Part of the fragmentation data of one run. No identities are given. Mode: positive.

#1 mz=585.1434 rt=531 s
133.065   73, 158.989   76, 167.064   141, 196.006   87, 215.018   76, 248.981   117, 251.100   91, 290.999   90
341.024   94, 373.967   91, 393.974   80, 398.935   103, 417.308   80, 475.996   87, 496.002   99, 543.094   719
544.112   331, 545.102   187, 547.081   92, 558.028   187, 582.919   105, 585.145   1000

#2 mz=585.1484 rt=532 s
147.045   144, 251.081   100, 252.938   146, 262.249   175, 266.995   210, 269.962   188, 287.950   110, 312.999   104
329.031   110, 345.012   144, 411.992   119, 413.990   108, 475.985   240, 482.228   123, 528.308   102, 543.095   525
543.960   106, 544.081   129, 544.110   188, 558.004   363, 583.279   240, 585.146   1000

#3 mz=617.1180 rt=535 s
153.097   26, 169.059   18, 225.044   36, 231.156   18, 234.069   21, 281.055   26, 282.055   38, 283.042   43
284.065   22, 286.005   42, 287.941   19, 288.131   20, 291.943   18, 299.030   21, 299.076   27, 301.058   27
355.072   20, 356.067   21, 358.077   18, 393.921   21, 415.981   22, 617.116   1000

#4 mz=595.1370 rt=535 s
207.033   127, 207.064   45, 223.063   156, 224.074   95, 225.047   300, 266.996   200, 267.977   59, 281.053   417
282.056   144, 283.052   102, 285.010   228, 285.049   42, 297.083   54, 299.064   1000, 300.069   263, 301.063   54
310.302   70, 311.329   64, 355.071   317, 356.060   192, 357.080   125, 373.093   41

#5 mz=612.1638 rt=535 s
168.072   68, 207.035   155, 221.045   103, 223.063   283, 224.068   154, 225.046   495, 226.039   77, 266.996   233
281.048   601, 282.049   130, 283.040   137, 285.014   86, 298.085   73, 299.060   1000, 300.066   287, 301.058   101
355.070   635, 356.052   136, 357.059   98, 357.078   113, 358.073   81, 557.963   93

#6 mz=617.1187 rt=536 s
207.024   27, 223.065   64, 224.071   30, 225.045   55, 226.044   39, 227.046   27, 229.038   26, 282.052   33
283.054   41, 299.066   27, 300.067   53, 301.062   43, 302.058   28, 351.962   20, 353.954   17, 357.065   78
393.976   26, 455.982   27, 475.999   30, 540.008   46, 558.020   36, 617.120   1000

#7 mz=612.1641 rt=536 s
207.030   231, 209.016   82, 221.090   69, 223.064   729, 224.064   184, 225.043   563, 227.021   91, 266.991   205
281.055   517, 282.056   174, 283.048   143, 284.021   118, 284.047   77, 285.005   297, 297.076   71, 299.061   902
300.068   174, 301.066   149, 302.079   78, 355.069   1000, 356.080   195, 374.075   67

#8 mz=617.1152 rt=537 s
207.023   67, 223.059   99, 224.061   49, 226.057   23, 227.038   51, 268.987   21, 282.058   39, 283.052   23
284.050   41, 290.921   24, 299.069   68, 300.063   26, 301.057   72, 302.047   43, 303.055   30, 355.050   21
356.064   25, 357.062   72, 415.965   28, 416.952   22, 539.980   29, 617.118   1000

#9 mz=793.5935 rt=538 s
137.104   82, 175.133   138, 184.075   1000, 185.079   201, 190.908   121, 210.183   68, 251.191   69, 271.217   95
284.817   80, 294.011   67, 330.837   82, 343.204   114, 395.063   73, 429.374   76, 511.257   104, 518.402   73
625.394   76, 691.772   71, 730.492   96, 779.239   71, 789.556   85, 793.598   74

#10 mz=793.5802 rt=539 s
157.102   101, 159.119   99, 175.137   106, 184.074   1000, 185.064   70, 187.102   72, 190.914   113, 234.195   117
239.171   68, 282.804   61, 292.224   90, 307.209   64, 328.082   85, 361.053   59, 362.046   91, 364.270   58
403.764   68, 440.254   82, 507.324   79, 732.463   70, 732.515   92, 791.433   59

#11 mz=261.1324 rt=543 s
132.069   784, 134.165   402, 137.104   951, 149.050   686, 162.132   461, 185.076   441, 186.053   1000, 217.118   637

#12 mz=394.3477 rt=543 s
134.097   1000, 149.011   177, 251.157   144, 251.172   180, 252.178   207, 254.957   155, 276.169   133, 282.223   155
293.151   136, 322.171   202, 322.263   788, 323.264   223, 324.247   169, 325.282   272, 373.146   147, 378.298   147
379.324   226, 391.249   125, 392.254   262

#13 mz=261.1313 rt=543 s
149.064   80, 157.107   103, 176.003   85, 177.000   123, 177.117   61, 180.078   113, 192.930   99, 259.251   34
261.130   1000

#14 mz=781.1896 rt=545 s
149.041   41, 167.058   40, 184.078   80, 223.068   84, 224.067   57, 225.046   53, 267.000   66, 281.055   79
283.059   46, 299.063   48, 300.066   81, 301.060   46, 341.020   43, 343.013   42, 355.075   116, 356.071   146
357.070   66, 358.068   51, 360.031   38, 371.101   48, 373.103   55, 781.194   1000

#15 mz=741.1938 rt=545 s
147.066   163, 149.045   357, 167.056   240, 207.033   96, 221.084   116, 225.043   232, 239.097   365, 281.053   417
282.053   120, 285.010   183, 299.064   1000, 300.063   132, 301.059   102, 326.967   104, 341.018   376, 342.020   107
344.975   166, 355.071   176, 359.031   470, 360.028   96, 415.041   218, 429.094   97

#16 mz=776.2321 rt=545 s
149.044   92, 223.062   308, 225.046   103, 266.999   104, 281.051   183, 282.055   62, 285.005   177, 286.009   70
297.081   62, 299.058   357, 300.064   79, 341.017   190, 342.023   63, 355.068   1000, 356.065   257, 357.064   137
359.028   344, 360.018   79, 371.101   246, 373.092   63, 429.080   207, 430.082   99

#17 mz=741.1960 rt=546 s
147.065   322, 149.045   370, 167.056   461, 221.088   166, 225.040   181, 226.046   177, 239.094   692, 281.051   811
282.051   162, 285.001   178, 299.060   1000, 300.064   280, 301.062   134, 341.018   589, 344.977   188, 345.979   161
355.076   181, 359.030   773, 360.034   205, 361.032   174, 415.040   290, 429.097   135

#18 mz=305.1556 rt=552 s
245.133   54, 245.894   111, 303.142   108, 305.158   1000

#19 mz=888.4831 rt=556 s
102.094   160, 186.112   132, 186.914   91, 194.115   112, 257.955   224, 258.107   109, 262.933   119, 276.962   88
289.989   99, 305.885   149, 305.976   1000, 308.001   95, 348.038   140, 427.256   125, 427.286   93, 485.715   96
498.294   95, 556.466   144, 664.347   96, 687.423   125, 721.238   91, 786.547   111

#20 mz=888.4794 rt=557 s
138.994   144, 208.905   87, 214.923   110, 246.108   108, 251.129   103, 305.981   1000, 313.995   89, 363.972   84
438.254   101, 522.219   85, 538.233   89, 545.467   83, 548.564   93, 551.182   108, 572.270   87, 588.277   102
588.959   96, 601.026   119, 617.459   85, 663.556   99, 828.345   93, 888.484   171

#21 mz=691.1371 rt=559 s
190.907   69, 192.001   27, 223.064   76, 224.069   53, 225.070   28, 226.044   44, 268.977   26, 281.057   47
282.047   47, 299.065   136, 300.065   66, 301.058   65, 302.060   52, 355.080   42, 356.068   50, 357.068   114
359.025   32, 360.032   31, 371.096   32, 372.099   31, 408.201   27, 691.134   1000

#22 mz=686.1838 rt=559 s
207.028   132, 223.062   951, 224.085   84, 225.042   502, 266.996   128, 281.051   626, 282.060   145, 283.053   110
285.009   498, 297.083   237, 298.074   83, 299.062   607, 300.055   394, 301.055   129, 341.018   219, 343.018   79
355.070   1000, 356.078   341, 357.068   307, 359.031   110, 371.104   176, 429.081   113

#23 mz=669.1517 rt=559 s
167.056   93, 207.034   84, 223.062   292, 225.044   275, 226.041   114, 267.004   201, 281.053   280, 282.050   99
285.006   354, 286.011   79, 297.085   69, 299.060   563, 300.063   88, 303.046   59, 355.071   1000, 356.070   372
356.115   77, 357.068   136, 359.026   135, 360.025   69, 371.100   208, 622.034   127

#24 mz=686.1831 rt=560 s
223.063   680, 224.065   157, 225.043   460, 227.032   124, 266.997   108, 281.048   625, 282.055   165, 283.052   95
285.003   446, 299.060   750, 300.052   128, 301.055   84, 341.020   197, 355.069   1000, 356.068   257, 357.069   149
359.033   149, 360.032   96, 371.102   188, 373.091   79, 429.078   206, 430.083   83

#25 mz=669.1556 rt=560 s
120.967   76, 207.037   124, 223.065   171, 225.046   245, 267.006   144, 281.052   166, 282.045   138, 285.008   270
286.015   121, 299.060   250, 301.058   99, 306.071   65, 355.072   1000, 356.074   279, 357.065   150, 360.033   87
371.117   84, 373.079   87, 374.095   87, 429.097   93, 432.073   66, 622.040   120

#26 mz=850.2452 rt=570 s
149.046   60, 223.062   207, 225.042   55, 266.999   54, 281.050   204, 285.010   123, 286.007   97, 299.058   175
300.060   53, 341.016   178, 355.068   1000, 356.070   320, 357.066   232, 357.103   52, 359.027   181, 360.022   69
371.104   292, 372.105   104, 373.091   74, 429.095   143, 430.106   52, 445.127   75

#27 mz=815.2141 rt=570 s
149.047   290, 221.089   383, 225.047   367, 227.038   125, 239.095   454, 241.094   118, 267.004   104, 281.054   185
282.056   194, 285.018   304, 286.020   128, 299.067   599, 300.067   117, 341.025   185, 343.016   102, 355.074   1000
356.034   107, 356.073   179, 357.074   194, 359.035   171, 415.035   183, 429.091   147

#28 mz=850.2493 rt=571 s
149.047   56, 223.066   165, 224.065   70, 225.043   93, 239.091   52, 267.003   107, 281.055   151, 282.060   71
285.010   70, 297.082   102, 299.062   182, 341.023   152, 355.072   1000, 356.076   433, 357.072   189, 359.027   342
361.040   63, 371.100   365, 372.108   128, 415.049   56, 429.089   182, 430.091   126

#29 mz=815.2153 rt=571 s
147.061   137, 149.045   359, 167.058   177, 184.080   102, 207.025   116, 221.083   275, 225.045   506, 239.101   364
281.053   208, 282.048   159, 285.008   339, 299.062   514, 300.059   218, 341.020   145, 342.011   142, 355.065   1000
356.071   330, 357.067   224, 359.029   198, 415.040   499, 417.043   166, 429.084   100

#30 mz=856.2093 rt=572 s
168.064   988, 190.904   901, 203.107   435, 225.045   1000, 277.175   466, 281.048   522, 301.054   453, 353.262   571
355.066   497, 355.125   435, 357.073   447, 358.070   640, 360.039   627, 361.031   938, 375.081   894, 381.009   453
403.285   534, 415.025   528, 431.083   851, 435.101   553, 519.328   460, 756.446   596

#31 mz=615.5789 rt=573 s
179.027   143, 300.056   105, 363.182   89, 372.105   79, 387.167   90, 446.057   102, 472.095   73, 551.480   83
558.019   71, 558.999   57, 559.522   47, 561.373   79, 563.334   76, 569.103   80, 570.358   63, 608.279   38
614.071   58, 615.573   1000

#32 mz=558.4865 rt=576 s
111.054   755, 129.016   608, 138.066   627, 185.077   823, 220.203   892, 229.079   549, 240.902   736, 278.109   1000
278.162   510, 287.226   480, 290.829   804, 301.140   725, 342.098   725, 373.183   471, 427.959   608, 453.788   647
495.198   539, 517.008   539

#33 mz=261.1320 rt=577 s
122.069   87, 163.075   90, 174.861   94, 176.097   80, 186.040   95, 190.111   138, 193.871   90, 216.139   126
245.108   67, 261.132   1000

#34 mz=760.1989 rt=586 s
195.001   208, 207.040   282, 223.060   1000, 225.048   164, 267.003   286, 281.055   618, 297.088   192, 299.063   644
301.065   183, 303.037   194, 355.070   847, 355.168   190, 356.069   284, 371.098   194, 371.168   197, 372.093   199
373.096   184, 400.996   208, 415.029   157, 429.110   304, 503.081   190, 731.511   184

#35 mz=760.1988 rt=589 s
223.067   631, 225.054   200, 266.997   141, 281.054   314, 282.046   188, 285.010   704, 297.081   116, 299.063   867
341.023   181, 343.036   133, 355.069   1000, 356.072   231, 357.068   152, 359.027   308, 361.029   146, 371.103   368
395.162   102, 419.259   100, 429.089   335, 480.221   119, 503.101   130, 758.016   140

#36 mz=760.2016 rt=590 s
207.032   183, 223.065   340, 224.069   115, 225.042   317, 267.001   148, 281.051   567, 282.057   116, 283.052   173
285.002   118, 285.022   152, 297.088   157, 299.062   818, 341.022   160, 355.070   1000, 356.071   346, 357.065   144
359.037   130, 360.037   103, 361.033   100, 371.100   303, 429.083   163, 480.221   186

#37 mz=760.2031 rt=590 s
135.093   136, 162.012   146, 167.052   129, 223.062   333, 225.065   262, 234.986   126, 266.968   130, 281.054   298
291.199   154, 299.066   416, 300.075   169, 341.023   219, 355.070   1000, 356.071   352, 357.067   305, 359.034   157
360.033   182, 373.088   141, 404.186   146, 430.091   132, 480.209   132, 756.546   147

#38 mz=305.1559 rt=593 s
115.963   1000, 125.084   496, 125.867   496, 170.105   443, 173.132   496, 175.070   588, 191.887   809, 197.874   610
200.895   374, 204.881   756, 221.165   450, 226.145   534, 227.896   221, 235.923   550, 237.108   664, 254.902   725
258.117   366, 261.890   649, 262.209   527, 263.121   534

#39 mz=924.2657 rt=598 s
223.066   70, 225.040   68, 266.998   79, 281.049   144, 285.008   136, 297.078   95, 299.060   234, 301.061   51
341.016   98, 342.013   56, 355.069   1000, 356.066   229, 357.064   86, 359.025   273, 360.038   53, 371.102   231
372.090   80, 373.091   53, 415.034   48, 429.084   187, 430.088   111, 445.120   45

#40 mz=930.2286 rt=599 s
223.070   198, 225.044   157, 286.987   138, 329.956   158, 341.018   167, 343.018   321, 344.025   144, 355.071   164
356.071   1000, 357.065   445, 358.051   170, 359.034   294, 360.030   259, 361.023   215, 371.109   157, 373.099   335
431.091   354, 433.075   199, 446.135   135, 880.000   155, 917.980   141, 930.229   911

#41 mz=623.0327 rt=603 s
125.987   59, 269.938   69, 287.951   66, 289.938   59, 290.926   59, 291.936   65, 331.961   62, 351.963   121
353.957   79, 373.963   69, 393.970   223, 413.976   194, 415.976   128, 455.986   171, 457.985   79, 475.994   252
477.988   405, 540.006   1000, 541.008   138, 558.019   420, 559.005   63, 623.035   878

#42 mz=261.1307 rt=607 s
113.963   38, 115.965   94, 129.991   62, 142.964   72, 145.089   67, 151.988   105, 160.067   55, 174.865   53
176.116   101, 186.058   38, 201.115   46, 202.068   53, 204.149   70, 219.043   37, 220.878   54, 233.163   81
235.890   31, 238.877   47, 241.045   53, 261.129   1000

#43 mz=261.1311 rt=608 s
105.071   114, 115.963   90, 133.968   65, 178.140   59, 192.878   51, 194.866   48, 202.129   80, 202.862   85
203.070   58, 204.858   86, 220.870   55, 230.878   143, 233.901   71, 237.900   53, 246.907   73, 259.119   83
261.133   1000

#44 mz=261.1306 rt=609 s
116.974   43, 126.059   98, 133.972   52, 148.093   103, 160.973   46, 162.979   106, 170.992   75, 174.996   65
199.013   83, 202.869   109, 208.880   69, 211.870   67, 215.894   97, 216.880   48, 228.895   224, 229.277   26
230.871   85, 251.922   83, 259.189   55, 261.132   1000

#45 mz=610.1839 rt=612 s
158.964   148, 167.056   287, 221.086   207, 239.102   173, 266.011   112, 276.790   137, 281.054   304, 283.054   186
299.070   112, 300.061   114, 313.015   112, 336.861   121, 345.981   131, 355.071   1000, 367.179   154, 373.086   118
400.976   134, 402.979   163, 419.006   153, 472.215   121, 491.295   118, 566.932   124

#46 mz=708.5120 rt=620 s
115.957   45, 167.059   42, 430.193   42, 439.203   137, 440.199   47, 495.266   967, 496.277   224, 551.333   1000
552.334   343, 553.332   103, 607.392   799, 608.395   223, 609.394   192, 663.457   729, 664.476   175, 665.471   52
705.458   60

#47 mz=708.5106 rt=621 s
383.149   42, 439.205   208, 495.189   42, 495.267   1000, 496.268   270, 497.274   61, 551.329   946, 552.328   377
553.334   99, 607.392   891, 608.397   392, 609.406   60, 663.459   476, 664.462   245, 665.448   67

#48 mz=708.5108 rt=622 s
383.146   42, 439.203   133, 440.210   86, 495.268   1000, 496.273   337, 497.274   82, 551.333   916, 552.335   312
553.335   97, 607.390   589, 608.393   252, 609.403   62, 663.450   271, 664.456   182

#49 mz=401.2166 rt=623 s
115.962   1000, 116.971   315, 117.961   483, 181.975   152, 185.013   159, 246.089   456, 264.083   197, 266.108   223
274.097   176, 283.210   207, 320.973   164, 339.994   197, 344.674   193, 347.993   154, 352.678   740, 353.195   575
353.682   411, 354.184   207, 354.665   219, 359.989   192, 367.994   195, 399.302   217

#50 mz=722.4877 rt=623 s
439.204   47, 495.265   163, 496.282   47, 551.330   176, 552.327   71, 607.389   140, 663.444   63, 664.455   61
685.437   1000, 686.447   42

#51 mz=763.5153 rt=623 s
101.073   282, 104.093   99, 104.111   139, 124.989   79, 125.945   70, 140.063   86, 142.113   76, 184.076   1000
312.832   68, 337.986   70, 343.228   93, 371.152   54, 423.114   97, 436.965   63, 447.164   53, 480.205   119
482.354   63, 495.264   59, 579.212   60, 609.343   55, 609.431   54, 641.174   65

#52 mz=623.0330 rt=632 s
248.974   92, 285.959   104, 289.950   114, 292.915   114, 312.981   93, 331.951   154, 349.966   107, 351.956   250
393.969   334, 413.983   291, 415.981   131, 455.995   152, 457.989   141, 475.999   209, 477.987   439, 496.042   105
537.999   129, 539.902   154, 540.010   1000, 541.021   211, 558.025   604, 623.037   949

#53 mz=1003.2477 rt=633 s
148.085   167, 167.065   219, 200.962   161, 203.062   136, 270.986   138, 276.988   140, 300.061   200, 341.027   134
359.054   174, 381.263   169, 399.045   136, 412.261   141, 429.092   132, 532.008   138, 540.067   161, 619.050   138
643.044   167, 753.019   140, 781.965   141, 796.007   157, 837.463   134, 1003.251   1000

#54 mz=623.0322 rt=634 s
117.955   93, 129.990   108, 162.016   93, 202.983   102, 289.950   164, 291.969   110, 331.960   159, 351.948   93
352.012   128, 391.983   146, 393.968   335, 413.987   227, 415.993   182, 455.991   146, 457.968   119, 475.998   153
477.984   266, 540.006   1000, 558.018   376, 620.373   134, 621.415   113, 623.029   999

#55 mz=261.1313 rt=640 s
150.123   84, 152.980   116, 163.156   108, 164.968   76, 165.043   126, 187.057   119, 228.889   129, 230.877   68
256.882   107, 261.131   1000

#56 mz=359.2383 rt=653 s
221.105   102, 311.185   184, 316.800   78, 342.066   125, 357.193   109, 357.240   75, 359.240   1000

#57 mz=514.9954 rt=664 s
137.005   1000, 158.964   792, 173.021   852, 174.015   832, 177.058   842, 230.915   614, 240.968   881, 243.064   981
255.051   782, 301.223   842, 309.027   495, 345.238   565, 353.029   654, 354.958   594, 378.996   584, 388.013   317
417.946   465, 443.793   267, 447.266   624, 448.296   782, 485.275   961

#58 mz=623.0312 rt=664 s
140.055   197, 161.017   169, 175.032   118, 212.924   139, 254.978   172, 289.937   120, 290.924   139, 329.960   193
349.954   114, 416.207   120, 435.345   137, 475.990   148, 476.018   163, 477.976   566, 486.978   121, 493.996   141
495.007   142, 539.997   1000, 540.997   127, 558.016   228, 620.392   146, 623.037   761

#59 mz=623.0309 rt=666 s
121.030   339, 125.995   187, 132.989   195, 141.021   148, 206.991   157, 252.877   230, 269.937   148, 289.929   161
291.930   150, 322.158   185, 333.119   224, 371.968   291, 415.967   293, 455.990   205, 476.005   199, 477.993   321
540.000   845, 555.048   189, 558.033   207, 620.373   167, 621.326   234, 623.025   1000

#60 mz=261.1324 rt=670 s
116.965   135, 135.087   95, 215.114   97, 232.989   84, 261.132   1000

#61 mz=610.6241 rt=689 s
135.007   153, 174.022   147, 174.980   172, 226.961   178, 255.986   141, 282.283   832, 283.279   121, 305.964   121
309.316   159, 310.273   125, 310.312   1000, 327.341   205, 347.209   159, 359.908   153, 363.015   166, 369.106   213
478.972   153, 543.078   266, 565.566   166, 566.570   135, 568.951   123, 609.007   110

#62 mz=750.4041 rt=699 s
158.956   48, 551.020   44, 695.359   58, 709.373   1000, 710.373   387, 711.376   451, 712.381   174, 712.569   43
748.572   78

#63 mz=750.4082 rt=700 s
104.109   73, 132.101   76, 135.003   62, 140.969   65, 226.946   106, 243.944   67, 333.089   58, 381.038   54
411.115   55, 479.142   63, 483.332   66, 496.989   53, 528.050   60, 682.250   62, 683.015   63, 693.353   109
709.374   1000, 710.384   772, 711.378   711, 712.383   222, 713.356   64, 748.580   103

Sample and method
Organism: Oculina patagonica
MS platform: maXis
Treatment: vibrio coculture in membrane
Material: coral tissue
Setting: 28 °C
Method: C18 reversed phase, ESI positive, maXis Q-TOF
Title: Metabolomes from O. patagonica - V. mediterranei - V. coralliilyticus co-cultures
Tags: Coral, vibrio, Coral bleaching
